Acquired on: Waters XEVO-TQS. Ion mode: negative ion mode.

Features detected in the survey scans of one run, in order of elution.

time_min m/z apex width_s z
1.63 241.086 2.9e6 26 -
1.63 219.896 2.8e6 21 -
1.63 225.722 2.4e6 29 -
1.63 118.811 2.4e6 24 -
1.67 219.768 4.1e6 32 -
1.67 220.984 4.1e6 26 -
1.67 217.912 4.0e6 66 -
1.67 169.130 4.0e6 37 -
1.67 217.720 3.8e6 32 -
1.67 241.022 3.8e6 45 -
1.67 99.605 3.7e6 21 -
1.67 197.170 3.4e6 24 -
1.67 172.779 3.2e6 24 -
1.67 221.177 3.1e6 34 -
1.67 219.576 3.0e6 24 -
1.67 298.635 2.9e6 26 -
1.67 220.152 2.8e6 32 -
1.67 174.572 2.7e6 29 -
1.71 220.088 3.7e6 37 -
1.71 192.945 3.6e6 29 -
1.71 374.426 3.6e6 13 -
1.71 193.009 3.5e6 24 -
1.71 172.715 3.4e6 24 -
1.71 174.636 3.3e6 21 -
1.71 235.708 3.0e6 18 -
1.71 99.541 2.8e6 37 -
1.71 151.013 2.5e6 26 -
1.71 202.996 2.3e6 26 -
1.76 99.925 4.5e6 47 -
1.76 175.084 4.2e6 58 -
1.76 174.956 3.8e6 40 -
1.76 169.194 3.7e6 26 -
1.76 99.989 3.7e6 42 -
1.76 192.881 3.5e6 26 -
1.76 100.117 3.5e6 53 -
1.76 157.031 3.4e6 18 -
1.76 201.395 3.1e6 18 -
1.76 266.500 2.6e6 21 -
1.76 159.336 2.6e6 24 -
1.76 219.000 2.5e6 24 -
1.80 217.528 4.5e6 37 -
1.80 219.704 3.5e6 26 -
1.80 175.148 3.0e6 26 -
1.80 203.060 2.8e6 32 -
1.80 424.931 2.7e6 35 -
1.85 243.390 4.5e6 26 -
1.85 244.158 3.8e6 42 -
1.89 245.439 3.8e6 42 -
1.89 158.375 2.7e6 26 -
1.98 168.554 2.3e6 13 -
1.98 136.737 2.0e6 67 -
1.98 425.187 1.9e6 16 -
1.98 283.528 1.7e6 18 -
2.02 255.233 2.5e6 30 -
2.02 146.852 2.0e6 30 -
2.11 135.072 4.5e6 46 -
2.11 134.560 4.3e6 11 -
2.11 135.200 3.5e6 38 -
2.11 282.759 1.5e6 22 -
2.15 134.752 4.3e6 59 -
2.15 135.264 1.6e6 30 -
2.15 248.959 1.0e6 25 -
2.20 232.059 4.4e6 22 -
2.20 234.044 2.3e6 41 -
2.24 291.977 1.9e6 62 -
2.24 234.108 1.8e6 22 -
2.24 287.304 1.5e6 22 -
2.24 256.001 1.3e6 22 -
2.30 288.521 2.4e6 14 -
2.30 136.801 2.3e6 14 -
2.30 190.128 2.2e6 25 -
2.30 291.913 2.1e6 67 -
2.30 273.733 2.0e6 25 -
2.30 233.660 2.0e6 27 -
2.30 248.895 1.4e6 22 -
2.30 231.419 1.1e6 33 -
2.35 233.596 2.6e6 35 -
2.35 289.289 2.4e6 21 -
2.35 233.788 2.0e6 48 -
2.35 274.181 2.0e6 14 -
2.35 230.907 2.0e6 32 -
2.35 291.465 1.1e6 25 -
2.39 188.144 3.9e6 14 -
2.39 190.000 3.5e6 25 -
2.39 233.724 2.5e6 22 -
2.39 289.225 2.4e6 30 -
2.39 273.797 2.1e6 22 -
2.39 273.925 1.9e6 24 -
2.39 292.234 1.7e6 30 -
2.39 289.929 1.3e6 27 -
2.39 256.065 1.0e6 22 -
2.43 233.404 2.8e6 46 -
2.43 233.916 2.3e6 59 -
2.43 231.483 2.1e6 42 -
2.43 159.848 2.1e6 11 -
2.43 273.669 1.9e6 14 -
2.43 143.715 1.7e6 25 -
2.43 230.651 1.5e6 18 -
2.48 165.033 4.3e6 25 -
2.48 288.329 4.3e6 25 -
2.48 288.393 3.5e6 35 -
2.48 163.177 3.1e6 16 -
2.48 288.905 3.1e6 18 -
2.48 233.980 2.9e6 33 -
2.48 231.547 2.5e6 54 -
2.48 234.236 2.4e6 18 -
2.48 288.649 2.2e6 38 -
2.48 201.651 1.6e6 24 -
2.48 291.721 1.4e6 24 -
2.48 202.804 1.3e6 40 -
2.52 162.280 4.3e6 13 -
2.52 189.936 3.9e6 25 -
2.52 226.042 2.9e6 42 -
2.52 214.327 2.8e6 41 -
2.52 231.611 2.7e6 70 -
2.52 188.208 2.5e6 21 -
2.52 164.457 2.2e6 18 -
2.52 164.393 1.6e6 16 -
2.52 225.274 1.6e6 37 -
2.52 174.892 1.4e6 18 -
2.57 187.504 4.1e6 18 -
2.57 189.744 3.9e6 22 -
2.57 189.616 3.8e6 27 -
2.57 187.440 3.8e6 18 -
2.57 187.568 3.7e6 27 -
2.57 188.080 3.4e6 27 -
2.57 189.552 3.4e6 25 -
2.57 58.439 3.2e6 27 -
2.57 225.978 3.2e6 46 -
2.57 225.850 3.0e6 37 -
2.57 222.073 2.7e6 29 -
2.57 123.357 2.5e6 70 -
2.57 268.932 2.1e6 26 -
2.57 218.808 2.0e6 34 -
2.57 225.338 1.9e6 42 -
2.57 221.177 1.5e6 59 -
2.57 201.395 1.5e6 53 -
2.57 128.030 1.5e6 29 -
2.57 315.278 1.4e6 29 -
2.61 125.405 3.5e6 37 -
2.61 217.976 2.3e6 34 -
2.61 230.971 2.2e6 21 -
2.61 232.251 2.1e6 59 -
2.61 237.309 1.9e6 16 -
2.61 231.227 1.8e6 18 -
2.61 204.212 1.8e6 16 -
2.65 232.123 4.4e6 13 -
2.65 203.636 4.1e6 21 -
2.65 125.533 4.1e6 37 -
2.65 206.005 3.8e6 26 -
2.65 215.159 3.7e6 13 -
2.65 232.187 3.3e6 38 -
2.65 221.689 2.9e6 54 -
2.65 205.685 2.7e6 21 -
2.65 212.342 2.2e6 34 -
2.65 126.238 2.0e6 62 -
2.65 127.838 1.9e6 34 -
2.65 127.774 1.8e6 42 -
2.65 206.197 1.7e6 34 -
2.65 236.476 1.5e6 50 -
2.65 217.848 1.5e6 45 -
2.65 116.378 1.1e6 24 -
2.70 205.813 4.4e6 24 -
2.70 204.084 4.2e6 18 -
2.70 212.598 4.2e6 37 -
2.70 215.031 4.0e6 41 -
2.70 212.406 3.9e6 11 -
2.70 215.095 3.9e6 37 -
2.70 212.918 3.8e6 37 -
2.70 204.020 3.6e6 26 -
2.70 225.594 3.5e6 26 -
2.70 206.069 3.5e6 21 -
2.70 115.290 3.4e6 37 -
2.70 225.914 3.4e6 26 -
2.70 225.402 3.4e6 32 -
2.70 205.749 3.3e6 24 -
2.70 224.121 3.0e6 40 -
2.70 206.133 2.8e6 18 -
2.70 221.369 2.8e6 42 -
2.70 214.391 2.7e6 41 -
2.70 203.444 2.7e6 21 -
2.70 312.270 2.5e6 18 -
2.70 223.225 2.5e6 26 -
2.70 205.556 2.4e6 34 -
2.70 312.782 2.2e6 21 -
2.70 114.394 2.2e6 104 -
2.70 205.364 2.1e6 16 -
2.70 255.233 2.0e6 32 -
2.70 124.253 2.0e6 59 -
2.70 292.041 2.0e6 59 -
2.70 312.206 1.9e6 16 -
2.70 227.642 1.6e6 26 -
2.70 216.311 1.5e6 29 -
2.70 292.169 1.4e6 48 -
2.74 221.817 4.5e6 34 -
2.74 212.982 4.5e6 21 -
2.74 123.421 4.4e6 40 -
2.74 203.508 4.3e6 16 -
2.74 203.892 4.3e6 24 -
2.74 214.519 4.2e6 40 -
2.74 221.561 4.1e6 21 -
2.74 213.110 4.1e6 21 -
2.74 214.583 3.9e6 38 -
2.74 221.881 3.6e6 37 -
2.74 314.766 3.5e6 18 -
2.74 205.877 3.4e6 40 -
2.74 214.455 3.4e6 29 -
2.74 213.174 3.4e6 32 -
2.74 221.625 3.2e6 46 -
2.74 203.764 3.1e6 29 -
2.74 204.148 3.1e6 21 -
2.74 314.894 3.0e6 42 -
2.74 125.469 3.0e6 41 -
2.74 225.786 3.0e6 48 -
2.74 203.380 2.9e6 34 -
2.74 221.433 2.8e6 37 -
2.74 303.628 2.6e6 11 -
2.74 314.446 2.6e6 26 -
2.74 225.530 2.6e6 40 -
2.74 314.958 2.5e6 24 -
2.74 314.702 2.5e6 29 -
2.74 314.638 2.5e6 34 -
2.74 314.510 2.5e6 29 -
2.74 221.497 2.4e6 54 -
2.74 203.316 2.4e6 26 -
2.74 314.830 2.2e6 45 -
2.74 205.428 2.1e6 21 -
2.74 312.846 2.1e6 29 -
2.74 226.106 2.0e6 24 -
2.74 312.526 2.0e6 42 -
2.74 283.079 2.0e6 45 -
2.74 312.398 1.8e6 11 -
2.74 312.590 1.8e6 16 -
2.74 218.232 1.8e6 32 -
2.74 314.382 1.7e6 29 -
2.74 301.964 1.7e6 16 -
2.74 314.318 1.7e6 24 -
2.74 224.185 1.6e6 13 -
2.74 234.172 1.6e6 29 -
2.74 231.099 1.4e6 26 -
2.74 214.199 1.2e6 18 -
2.74 230.715 1.2e6 24 -
2.79 224.057 4.0e6 21 -
2.79 225.722 4.0e6 41 -
2.79 203.572 3.7e6 32 -
2.79 132.960 3.3e6 26 -
2.79 132.704 3.1e6 34 -
2.79 222.009 3.1e6 40 -
2.79 221.305 2.9e6 46 -
2.79 225.466 2.9e6 24 -
2.79 222.137 2.9e6 41 -
2.79 223.289 2.8e6 37 -
2.79 231.675 2.7e6 59 -
2.79 133.152 2.6e6 45 -
2.79 136.865 2.4e6 56 -
2.79 203.252 2.4e6 29 -
2.79 237.245 2.2e6 50 -
2.79 233.468 2.1e6 59 -
2.79 312.462 2.0e6 16 -
2.79 132.383 2.0e6 46 -
2.79 215.223 1.8e6 41 -
2.79 201.907 1.7e6 29 -
2.79 238.781 1.6e6 29 -
2.79 315.022 1.4e6 47 -
2.79 234.108 1.4e6 16 -
2.79 292.105 1.1e6 29 -
2.83 212.470 4.2e6 21 -
2.83 205.492 3.2e6 26 -
2.83 225.658 2.7e6 32 -
2.83 205.620 2.5e6 54 -
2.83 132.447 2.5e6 40 -
2.83 312.718 2.4e6 26 -
2.83 255.169 2.1e6 32 -
2.83 133.216 2.0e6 32 -
2.83 282.887 1.9e6 40 -
2.83 255.105 1.9e6 21 -
2.83 127.710 1.7e6 34 -
2.83 218.040 1.6e6 34 -
2.83 136.481 1.2e6 21 -
2.83 205.300 1.0e6 18 -
2.87 124.189 3.6e6 54 -
2.87 132.319 2.1e6 24 -
2.87 282.695 1.5e6 32 -
2.92 200.947 4.2e6 34 -
2.92 200.627 3.9e6 29 -
2.92 132.511 3.8e6 21 -
2.92 132.575 3.5e6 34 -
2.92 146.980 3.4e6 18 -
2.92 233.852 2.8e6 11 -
2.92 200.499 2.6e6 18 -
2.92 203.124 2.5e6 29 -
2.92 202.740 2.2e6 29 -
2.92 202.100 1.9e6 32 -
2.92 217.656 1.5e6 13 -
2.92 136.545 1.5e6 18 -
2.92 137.121 1.2e6 18 -
2.96 134.816 4.5e6 13 -
2.96 132.832 4.3e6 54 -
2.96 200.691 4.2e6 26 -
2.96 235.260 3.8e6 13 -
2.96 133.024 3.7e6 26 -
2.96 236.861 3.6e6 50 -
2.96 200.819 3.4e6 45 -
2.96 298.891 3.2e6 18 -
2.96 298.635 3.1e6 26 -
2.96 298.571 2.7e6 26 -
2.96 217.592 2.7e6 18 -
2.96 201.331 2.6e6 45 -
2.96 132.640 2.5e6 51 -
2.96 299.147 2.4e6 21 -
2.96 298.507 2.3e6 13 -
2.96 298.763 2.2e6 16 -
2.96 299.019 2.2e6 26 -
2.96 136.609 2.1e6 16 -
2.96 203.188 2.1e6 24 -
2.96 136.673 1.8e6 59 -
2.96 136.993 1.8e6 26 -
2.96 127.966 1.7e6 26 -
2.96 136.417 1.6e6 13 -
2.96 146.852 1.6e6 26 -
2.96 233.660 1.5e6 16 -
2.96 202.868 1.5e6 29 -
2.96 291.785 1.5e6 18 -
2.96 291.465 1.4e6 18 -
2.96 238.525 1.4e6 26 -
2.96 255.425 1.1e6 47 -
3.00 201.267 3.5e6 40 -
3.00 299.083 3.4e6 26 -
3.00 200.563 3.0e6 16 -
3.00 299.275 2.9e6 13 -
3.00 217.464 2.7e6 18 -
3.00 217.784 2.7e6 24 -
3.00 237.181 2.6e6 58 -
3.00 125.341 2.2e6 37 -
3.00 203.060 1.7e6 24 -
3.00 217.720 1.5e6 21 -
3.00 282.823 1.5e6 24 -
3.00 201.971 1.2e6 34 -
3.00 202.036 1.0e6 26 -
3.05 201.139 3.5e6 40 -
3.05 298.827 3.2e6 21 -
3.05 146.660 2.4e6 18 -
3.05 146.916 1.6e6 16 -
3.05 141.986 1.6e6 21 -
3.05 147.876 9.7e5 13 -
3.14 254.913 1.6e6 40 -
3.14 147.044 1.5e6 26 -
3.14 238.909 1.5e6 24 -
3.14 239.165 1.4e6 26 -
3.18 121.244 4.5e6 8 -
3.18 120.988 4.3e6 8 -
3.18 120.668 3.9e6 11 -
3.18 165.417 3.8e6 13 -
3.18 120.924 2.9e6 11 -
3.18 120.604 2.6e6 8 -
3.18 165.993 2.3e6 16 -
3.18 143.651 2.3e6 13 -
3.18 164.393 1.8e6 11 -
3.18 165.865 1.3e6 18 -
3.18 99.925 1.2e6 29 -
3.18 178.925 1.2e6 40 -
3.18 172.139 7.6e5 18 -
3.22 282.951 2.1e6 37 -
3.22 121.308 2.1e6 21 -
3.22 120.540 1.6e6 11 -
3.22 255.297 1.5e6 53 -
3.22 255.361 1.3e6 34 -
3.22 207.861 1.3e6 11 -
3.22 283.464 1.2e6 24 -
3.22 99.797 8.2e5 37 -
3.27 135.841 2.2e6 11 -
3.27 186.799 1.2e6 16 -
3.31 143.843 1.6e6 47 -
3.31 158.759 1.2e6 32 -
3.31 128.094 7.1e5 21 -
3.36 154.790 1.9e6 34 -
3.36 159.015 1.7e6 50 -
3.36 254.849 1.7e6 71 -
3.36 158.951 1.6e6 42 -
3.36 119.003 1.2e6 40 -
3.36 100.053 1.2e6 18 -
3.36 154.598 1.1e6 34 -
3.36 154.662 1.1e6 26 -
3.36 255.553 7.0e5 26 -
3.40 154.854 1.2e6 34 -
3.40 169.130 9.0e5 37 -
3.44 203.316 2.1e6 18 -
3.44 154.982 1.8e6 21 -
3.44 283.528 1.1e6 16 -
3.44 144.291 8.7e5 21 -
3.44 144.867 7.3e5 18 -
3.49 158.887 2.0e6 40 -
3.49 205.364 1.2e6 34 -
3.49 166.890 1.0e6 32 -
3.49 178.797 9.3e5 18 -
3.53 157.159 1.9e6 50 -
3.53 155.046 1.7e6 40 -
3.53 118.811 1.5e6 26 -
3.53 282.823 1.5e6 26 -
3.53 167.146 1.3e6 24 -
